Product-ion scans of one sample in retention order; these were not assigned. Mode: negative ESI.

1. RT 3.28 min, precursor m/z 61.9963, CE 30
{"Mz": [61.9870],
 "rel": [100]}

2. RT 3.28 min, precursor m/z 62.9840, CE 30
{"Mz": [62.9841, 62.9909],
 "rel": [100, 31]}

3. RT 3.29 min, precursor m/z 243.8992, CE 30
{"Mz": [61.9870, 197.9059, 243.8994],
 "rel": [100, 42, 37]}

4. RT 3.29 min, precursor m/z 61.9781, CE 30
{"Mz": [61.9870],
 "rel": [100]}

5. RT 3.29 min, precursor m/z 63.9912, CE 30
{"Mz": [63.9913],
 "rel": [100]}

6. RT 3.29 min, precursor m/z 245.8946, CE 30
{"Mz": [61.9870, 199.9013, 245.8948],
 "rel": [100, 42, 51]}

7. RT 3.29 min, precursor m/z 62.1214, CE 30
{"Mz": [61.9870],
 "rel": [100]}

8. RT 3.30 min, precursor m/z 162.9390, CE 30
{"Mz": [61.9870, 116.9197],
 "rel": [100, 8]}

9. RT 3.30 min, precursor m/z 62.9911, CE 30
{"Mz": [62.9841, 62.9908],
 "rel": [100, 30]}

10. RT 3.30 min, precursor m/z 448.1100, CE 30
{"Mz": [61.9870],
 "rel": [100]}

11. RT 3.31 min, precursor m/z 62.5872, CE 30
{"Mz": [61.9869, 62.9839, 62.9911],
 "rel": [100, 3, 1]}

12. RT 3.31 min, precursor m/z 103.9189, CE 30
{"Mz": [103.8988, 103.9190],
 "rel": [1, 100]}

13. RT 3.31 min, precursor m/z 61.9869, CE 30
{"Mz": [61.9870],
 "rel": [100]}

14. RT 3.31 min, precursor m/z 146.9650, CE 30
{"Mz": [61.9870],
 "rel": [100]}

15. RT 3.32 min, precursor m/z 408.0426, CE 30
{"Mz": [61.9872, 115.0026, 175.0240],
 "rel": [15, 18, 100]}

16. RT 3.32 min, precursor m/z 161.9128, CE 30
{"Mz": [61.9871, 115.9196, 161.9128],
 "rel": [5, 100, 29]}

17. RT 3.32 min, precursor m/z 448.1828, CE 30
{"Mz": [61.9870],
 "rel": [100]}

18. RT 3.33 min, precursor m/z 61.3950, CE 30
{"Mz": [61.3923, 61.3963, 61.5780, 61.8539],
 "rel": [29, 93, 29, 100]}

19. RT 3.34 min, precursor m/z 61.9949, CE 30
{"Mz": [61.9870],
 "rel": [100]}

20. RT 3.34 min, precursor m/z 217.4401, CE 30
{"Mz": [71.0125, 88.0392, 146.0813],
 "rel": [11, 100, 54]}

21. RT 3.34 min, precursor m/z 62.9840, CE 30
{"Mz": [62.9841, 62.9910],
 "rel": [100, 31]}

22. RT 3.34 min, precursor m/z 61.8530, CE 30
{"Mz": [61.9870],
 "rel": [100]}

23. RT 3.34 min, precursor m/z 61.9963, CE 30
{"Mz": [61.9870],
 "rel": [100]}

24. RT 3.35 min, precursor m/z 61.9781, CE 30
{"Mz": [61.9870],
 "rel": [100]}

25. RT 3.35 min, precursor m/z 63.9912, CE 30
{"Mz": [63.9913],
 "rel": [100]}

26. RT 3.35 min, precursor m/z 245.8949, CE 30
{"Mz": [61.9870, 199.9013, 245.8948],
 "rel": [100, 41, 40]}

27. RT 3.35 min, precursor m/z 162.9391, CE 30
{"Mz": [61.9870, 116.9197],
 "rel": [100, 9]}

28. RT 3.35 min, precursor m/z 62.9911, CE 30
{"Mz": [62.9841, 62.9909],
 "rel": [100, 30]}

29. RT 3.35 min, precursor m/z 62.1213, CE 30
{"Mz": [61.9870],
 "rel": [100]}

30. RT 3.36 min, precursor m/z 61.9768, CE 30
{"Mz": [61.9870],
 "rel": [100]}

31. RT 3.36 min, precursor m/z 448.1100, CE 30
{"Mz": [61.9870],
 "rel": [100]}

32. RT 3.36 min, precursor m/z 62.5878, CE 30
{"Mz": [61.9869, 62.9839, 62.9910],
 "rel": [100, 3, 1]}

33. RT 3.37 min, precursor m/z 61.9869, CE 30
{"Mz": [61.9870],
 "rel": [100]}

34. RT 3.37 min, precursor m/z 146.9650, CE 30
{"Mz": [61.9870],
 "rel": [100]}

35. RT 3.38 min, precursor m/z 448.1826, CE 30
{"Mz": [61.9870],
 "rel": [100]}

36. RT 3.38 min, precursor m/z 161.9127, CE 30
{"Mz": [61.9870, 115.9196, 161.9128],
 "rel": [4, 100, 25]}

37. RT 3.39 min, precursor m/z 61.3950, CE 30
{"Mz": [61.3930, 61.3970, 61.5780, 61.8528],
 "rel": [28, 33, 18, 100]}

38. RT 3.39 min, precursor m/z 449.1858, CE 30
{"Mz": [61.9870],
 "rel": [100]}

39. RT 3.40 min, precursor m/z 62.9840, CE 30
{"Mz": [62.9841, 62.9910],
 "rel": [100, 31]}

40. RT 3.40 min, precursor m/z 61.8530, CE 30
{"Mz": [61.9870],
 "rel": [100]}

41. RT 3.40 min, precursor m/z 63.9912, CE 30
{"Mz": [63.9913],
 "rel": [100]}

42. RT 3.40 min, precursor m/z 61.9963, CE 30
{"Mz": [61.9870],
 "rel": [100]}

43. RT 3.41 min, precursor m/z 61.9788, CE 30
{"Mz": [61.9870],
 "rel": [100]}

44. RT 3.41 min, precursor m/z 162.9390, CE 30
{"Mz": [61.9870, 116.9197],
 "rel": [100, 9]}

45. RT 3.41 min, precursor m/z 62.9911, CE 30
{"Mz": [62.9841, 62.9910],
 "rel": [100, 31]}

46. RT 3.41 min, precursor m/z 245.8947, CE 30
{"Mz": [61.9870, 199.9012, 245.8948],
 "rel": [100, 40, 47]}

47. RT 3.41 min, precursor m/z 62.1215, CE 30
{"Mz": [61.9870],
 "rel": [100]}

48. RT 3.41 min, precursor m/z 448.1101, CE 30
{"Mz": [61.9870],
 "rel": [100]}

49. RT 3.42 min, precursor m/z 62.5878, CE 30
{"Mz": [61.9869, 62.9839, 62.9910],
 "rel": [100, 4, 1]}

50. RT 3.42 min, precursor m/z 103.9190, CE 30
{"Mz": [87.9241, 103.9191],
 "rel": [1, 100]}

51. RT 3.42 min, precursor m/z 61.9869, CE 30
{"Mz": [61.9870],
 "rel": [100]}

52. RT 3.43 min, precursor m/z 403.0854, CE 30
{"Mz": [61.9870],
 "rel": [100]}

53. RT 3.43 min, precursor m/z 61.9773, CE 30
{"Mz": [61.9870],
 "rel": [100]}

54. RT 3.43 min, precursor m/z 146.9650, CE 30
{"Mz": [61.9870],
 "rel": [100]}

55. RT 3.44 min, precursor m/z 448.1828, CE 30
{"Mz": [61.9870],
 "rel": [100]}

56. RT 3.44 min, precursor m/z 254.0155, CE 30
{"Mz": [61.9870, 161.9126],
 "rel": [100, 8]}

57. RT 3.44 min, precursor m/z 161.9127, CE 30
{"Mz": [61.9870, 115.9196, 161.9128],
 "rel": [4, 100, 27]}

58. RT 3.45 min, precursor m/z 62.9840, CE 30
{"Mz": [62.9841, 62.9910],
 "rel": [100, 31]}

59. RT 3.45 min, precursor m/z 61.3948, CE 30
{"Mz": [61.3943, 61.5784, 61.8530],
 "rel": [71, 19, 100]}

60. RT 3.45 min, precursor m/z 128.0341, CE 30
{"Mz": [54.9924, 82.0288, 84.0441, 107.0336, 128.0343],
 "rel": [1, 2, 1, 1, 100]}

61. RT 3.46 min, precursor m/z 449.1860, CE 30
{"Mz": [61.9870],
 "rel": [100]}

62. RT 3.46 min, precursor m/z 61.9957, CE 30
{"Mz": [61.9870],
 "rel": [100]}

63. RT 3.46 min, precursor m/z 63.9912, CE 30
{"Mz": [63.9913],
 "rel": [100]}

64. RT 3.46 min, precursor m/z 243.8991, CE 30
{"Mz": [61.9870, 197.9059, 243.8993],
 "rel": [100, 45, 45]}

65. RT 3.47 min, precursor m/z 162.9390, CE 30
{"Mz": [61.9870, 116.9197],
 "rel": [100, 8]}

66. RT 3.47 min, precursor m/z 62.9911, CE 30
{"Mz": [62.9841, 62.9909],
 "rel": [100, 31]}

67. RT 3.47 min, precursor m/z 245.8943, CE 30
{"Mz": [61.9870, 199.9013, 245.8948],
 "rel": [100, 40, 35]}

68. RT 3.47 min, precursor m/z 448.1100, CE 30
{"Mz": [61.9870],
 "rel": [100]}

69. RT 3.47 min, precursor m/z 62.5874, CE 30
{"Mz": [61.9869, 62.9839, 62.9910],
 "rel": [100, 3, 1]}

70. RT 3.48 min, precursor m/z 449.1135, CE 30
{"Mz": [61.9870],
 "rel": [100]}

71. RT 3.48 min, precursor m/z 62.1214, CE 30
{"Mz": [61.9870],
 "rel": [100]}

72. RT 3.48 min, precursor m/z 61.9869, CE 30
{"Mz": [61.9870],
 "rel": [100]}

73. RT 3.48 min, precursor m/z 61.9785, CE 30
{"Mz": [61.9870],
 "rel": [100]}

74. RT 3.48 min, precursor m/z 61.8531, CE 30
{"Mz": [61.9870],
 "rel": [100]}

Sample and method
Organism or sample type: Arabidopsis thaliana
Instrument: Thermo Q Exactive HF hybrid Orbitrap
Material: plant tissue
Method: HILIC amide, negative mode
Project: Arabidopsis Nit1 knockout metabolomics
